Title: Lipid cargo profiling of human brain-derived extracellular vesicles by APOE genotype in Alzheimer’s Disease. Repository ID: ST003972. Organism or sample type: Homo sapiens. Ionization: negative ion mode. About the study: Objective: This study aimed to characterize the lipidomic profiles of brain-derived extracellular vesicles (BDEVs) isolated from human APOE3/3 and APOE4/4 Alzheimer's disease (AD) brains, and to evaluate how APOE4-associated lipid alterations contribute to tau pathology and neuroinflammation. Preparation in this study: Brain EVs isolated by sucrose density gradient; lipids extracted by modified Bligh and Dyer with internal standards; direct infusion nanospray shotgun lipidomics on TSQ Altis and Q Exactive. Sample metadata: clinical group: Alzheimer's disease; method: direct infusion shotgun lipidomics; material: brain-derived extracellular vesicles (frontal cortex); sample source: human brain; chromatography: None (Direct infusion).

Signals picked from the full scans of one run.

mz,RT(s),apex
918.670,53,1.9e5
798.531,54,1.7e5
890.603,59,1.8e5
737.997,61,1.5e5
880.498,62,1.6e5
850.525,70,1.5e5
749.535,72,2.5e5
860.943,74,1.5e5
790.553,77,2.1e6
787.534,77,1.7e6
702.517,77,6.3e5
760.552,77,2.0e5
826.560,77,1.6e5
772.522,77,1.4e5
918.670,81,2.0e5
848.654,83,2.2e5
715.004,85,1.6e5
974.833,91,2.3e5
791.542,92,2.0e5
926.934,92,1.7e5
795.597,92,1.5e5
819.519,97,1.4e5
744.556,99,2.6e5
712.989,99,2.3e5
674.485,99,1.6e5
865.655,101,3.0e5
738.503,101,1.8e5
812.582,101,1.8e5
764.523,101,1.7e5
837.584,101,1.6e5
772.521,101,1.5e5
728.012,101,1.6e5
932.523,101,1.5e5
915.644,104,1.8e5
809.518,104,2.5e5
724.989,104,2.1e5
953.841,107,3.2e5
810.566,107,1.9e5
875.658,108,3.4e5
931.520,108,3.0e5
727.509,108,2.3e5
850.648,108,1.7e5
787.570,108,1.7e5
858.626,108,1.5e5
725.495,109,3.9e5
918.835,109,1.9e5
911.566,109,1.4e5
822.528,122,2.2e5
841.581,122,2.0e5
724.487,122,1.6e5
917.541,122,1.5e5
850.559,122,1.4e5
725.997,125,2.5e5
592.949,127,1.7e5
859.534,127,1.6e5
992.925,127,1.5e5
862.555,129,2.0e5
713.494,130,2.8e5
724.487,130,2.6e5
859.535,130,2.0e5
771.518,131,2.7e5
842.593,131,2.3e5
852.577,131,2.1e5
938.834,131,1.9e5
894.626,131,1.8e5
873.679,131,1.6e5
877.629,132,1.9e5
930.636,132,1.5e5
885.551,132,6.3e6
916.656,132,1.4e6
905.623,132,1.3e6
747.519,132,9.2e5
857.519,132,8.7e5
863.566,132,6.9e5
773.535,132,6.9e5
758.535,132,6.8e5
808.550,132,6.5e5
812.546,132,6.4e5
800.545,132,5.3e5
824.546,132,5.2e5
908.642,132,4.2e5
909.551,132,4.0e5
832.551,132,3.5e5
699.497,132,3.0e5
836.581,132,2.9e5
905.658,132,2.8e5
888.569,132,2.6e5
747.499,132,2.6e5
931.520,132,2.5e5
802.523,132,2.2e5
780.517,132,2.2e5
913.582,132,2.2e5
833.519,132,2.0e5
712.989,132,2.0e5
713.997,132,1.9e5
870.948,132,1.9e5
754.539,132,1.8e5
558.284,132,1.7e5
692.943,132,1.7e5
711.479,132,1.5e5
739.510,132,1.5e5
795.519,132,1.5e5
788.545,133,1.4e7
834.530,133,3.6e6
786.530,133,2.7e6
701.513,133,1.0e6
816.577,133,9.7e5
814.562,133,9.6e5
838.561,133,9.0e5
784.551,133,8.8e5
760.514,133,6.9e5
848.545,133,6.1e5
846.550,133,4.7e5
883.535,133,4.5e5
802.561,133,4.2e5
811.533,133,3.8e5
861.551,133,3.8e5
673.482,133,3.4e5
866.593,133,3.1e5
725.494,133,2.9e5
914.640,133,2.8e5
762.522,133,2.8e5
586.315,133,2.5e5
672.271,133,2.4e5
887.849,133,2.4e5
775.533,133,2.0e5
640.347,133,2.0e5
673.264,133,1.9e5
745.503,133,1.9e5
820.514,133,1.6e5
933.536,133,1.6e5
822.528,133,1.6e5
810.565,133,1.6e5
797.566,133,1.5e5
794.548,137,6.2e6
600.513,137,5.2e6
765.569,137,2.6e6
768.532,137,2.6e6
682.591,137,2.0e6
860.639,137,1.3e6
598.498,137,1.3e6
862.655,137,1.2e6
844.644,137,1.2e6
628.544,137,1.1e6
857.519,137,9.7e5
822.580,137,9.1e5
972.836,137,7.2e5
878.604,137,6.0e5
849.644,137,5.0e5
775.550,137,4.4e5
820.564,137,4.2e5
792.532,137,4.2e5
874.655,137,4.2e5
762.566,137,3.5e5
771.534,137,3.5e5
914.640,137,3.4e5
876.671,137,3.0e5
763.553,137,2.9e5
727.548,137,2.9e5
806.547,137,2.8e5
824.576,137,2.8e5
627.560,137,2.7e5
599.529,137,2.7e5
872.676,137,2.6e5
865.655,137,2.6e5
887.849,137,2.5e5
818.489,137,2.4e5
754.539,137,2.2e5
728.562,137,2.1e5
680.576,137,2.1e5
844.563,137,2.1e5
739.534,137,2.1e5
701.532,137,2.0e5
725.477,137,1.9e5
852.576,137,1.9e5
778.578,137,1.9e5
874.609,137,1.7e5
848.654,137,1.7e5
668.576,137,1.7e5
930.636,137,1.7e5
818.532,137,1.7e5
826.941,137,1.7e5
631.489,137,1.7e5
861.662,137,1.7e5
601.499,137,1.6e5
745.503,137,1.6e5
721.504,137,1.6e5
942.810,137,1.5e5
772.551,137,1.5e5
788.545,137,1.4e7
885.551,137,6.5e6
888.625,137,5.5e6
834.530,137,3.6e6
986.840,137,3.3e6
835.534,137,3.0e6
906.635,137,2.8e6
786.530,137,2.6e6
904.620,137,2.6e6
902.640,137,2.0e6
916.656,137,1.4e6
892.620,137,1.3e6
932.651,137,1.1e6
784.551,137,1.0e6
701.513,137,9.9e5
918.635,137,9.8e5
747.519,137,9.6e5
816.577,137,9.6e5
838.561,137,9.3e5
920.651,137,8.3e5
814.562,137,7.8e5
810.529,137,7.8e5
572.482,137,7.7e5
758.535,137,7.5e5
863.567,137,7.3e5
760.514,137,7.0e5
671.268,137,6.6e5
773.535,137,6.4e5
586.497,137,6.4e5
679.508,137,6.2e5
848.545,137,6.2e5
808.550,137,6.1e5
812.546,137,6.0e5
846.550,137,5.6e5
800.545,137,5.3e5
824.546,137,5.0e5
883.535,137,4.9e5
657.523,137,4.9e5
802.561,137,4.7e5
886.609,137,4.6e5
861.551,137,4.4e5
852.844,137,4.3e5
858.660,137,4.3e5
793.600,137,3.7e5
725.494,137,3.6e5
786.852,137,3.6e5
832.551,137,3.5e5
909.551,137,3.5e5
684.607,137,3.5e5
836.581,137,3.4e5
820.854,137,3.3e5
876.625,137,3.2e5
673.482,137,3.2e5
866.593,137,3.1e5
953.841,137,3.0e5
699.497,137,3.0e5
693.472,137,2.9e5
771.518,137,2.8e5
696.607,137,2.8e5
809.518,137,2.8e5
586.315,137,2.8e5
630.496,137,2.8e5
759.519,137,2.7e5
747.498,137,2.6e5
712.487,137,2.6e5
744.556,137,2.6e5
931.520,137,2.4e5
655.508,137,2.4e5
900.624,137,2.4e5
806.533,137,2.4e5
842.593,137,2.3e5
936.939,137,2.3e5
970.941,137,2.3e5
736.506,137,2.2e5
938.834,137,2.2e5
640.347,137,2.2e5
582.284,137,2.1e5
849.662,137,2.1e5
833.519,137,2.0e5
724.989,137,2.0e5
926.934,137,1.9e5
651.476,137,1.9e5
821.632,137,1.8e5
738.503,137,1.8e5
764.522,137,1.8e5
822.528,137,1.8e5
558.284,137,1.8e5
812.581,137,1.7e5
876.937,137,1.7e5
802.524,137,1.7e5
670.592,137,1.7e5
914.586,137,1.6e5
862.609,137,1.6e5
844.609,137,1.6e5
992.925,137,1.5e5
778.517,137,1.5e5
744.519,137,1.5e5
699.479,137,1.5e5
564.331,137,1.4e5
782.534,137,1.4e5
745.504,141,1.5e5
726.502,142,3.2e5
822.529,142,1.7e5
780.517,142,1.5e5
894.626,142,1.4e5
859.535,143,1.6e5
725.939,147,3.1e5
576.954,147,3.0e5
825.933,147,2.6e5
712.487,147,2.3e5
625.945,147,2.3e5
958.922,147,2.2e5
759.941,147,1.9e5
902.607,147,1.8e5
942.928,147,1.7e5
725.495,152,2.3e5
852.577,152,2.3e5
713.495,152,2.0e5
885.551,153,7.2e6
794.548,153,7.1e6
600.513,153,5.9e6
888.625,153,5.7e6
906.635,153,3.4e6
904.620,153,3.1e6
768.532,153,3.0e6
765.569,153,2.9e6
682.592,153,2.2e6
916.656,153,1.7e6
860.640,153,1.6e6
862.655,153,1.4e6
844.645,153,1.4e6
628.545,153,1.3e6
822.580,153,1.1e6
918.635,153,1.1e6
816.577,153,1.0e6
857.519,153,1.0e6
847.646,153,9.7e5
784.551,153,9.7e5
920.651,153,9.4e5
586.498,153,7.7e5
737.538,153,7.5e5
893.623,153,7.0e5
679.508,153,7.0e5
933.654,153,6.9e5
766.517,153,6.8e5
629.492,153,6.1e5
846.550,153,6.0e5
824.546,153,5.8e5
883.536,153,5.4e5
874.655,153,5.3e5
802.561,153,4.9e5
820.564,153,4.6e5
858.660,153,4.5e5
748.524,153,4.4e5
909.551,153,4.4e5
774.531,153,4.3e5
792.532,153,4.3e5
684.607,153,3.9e5
762.567,153,3.8e5
834.623,153,3.8e5
793.600,153,3.7e5
766.540,153,3.5e5
832.551,153,3.5e5
816.533,153,3.4e5
836.581,153,3.3e5
699.498,153,3.3e5
824.576,153,3.2e5
887.612,153,3.1e5
879.608,153,3.0e5
763.553,153,3.0e5
573.485,153,2.8e5
914.640,153,2.8e5
771.518,153,2.7e5
900.625,153,2.7e5
574.479,153,2.7e5
905.658,153,2.6e5
599.529,153,2.5e5
863.640,153,2.4e5
740.501,153,2.4e5
744.556,153,2.4e5
874.609,153,2.2e5
780.517,153,2.1e5
797.566,153,2.1e5
859.534,153,2.0e5
867.596,153,2.0e5
745.503,153,2.0e5
658.527,153,1.9e5
930.636,153,1.9e5
806.533,153,1.9e5
877.674,153,1.9e5
812.582,153,1.9e5
862.609,153,1.8e5
933.536,153,1.8e5
673.264,153,1.8e5
676.949,153,1.7e5
903.609,153,1.6e5
892.535,153,1.6e5
722.514,153,1.5e5
764.523,153,1.5e5
674.485,153,1.5e5
901.546,153,1.5e5
852.506,153,1.5e5
795.519,153,1.4e5
769.505,153,1.4e5
554.954,153,1.4e5
892.646,153,1.4e5
788.545,158,1.3e7
834.530,158,3.5e6
786.530,158,2.5e6
601.516,158,2.2e6
902.640,158,1.8e6
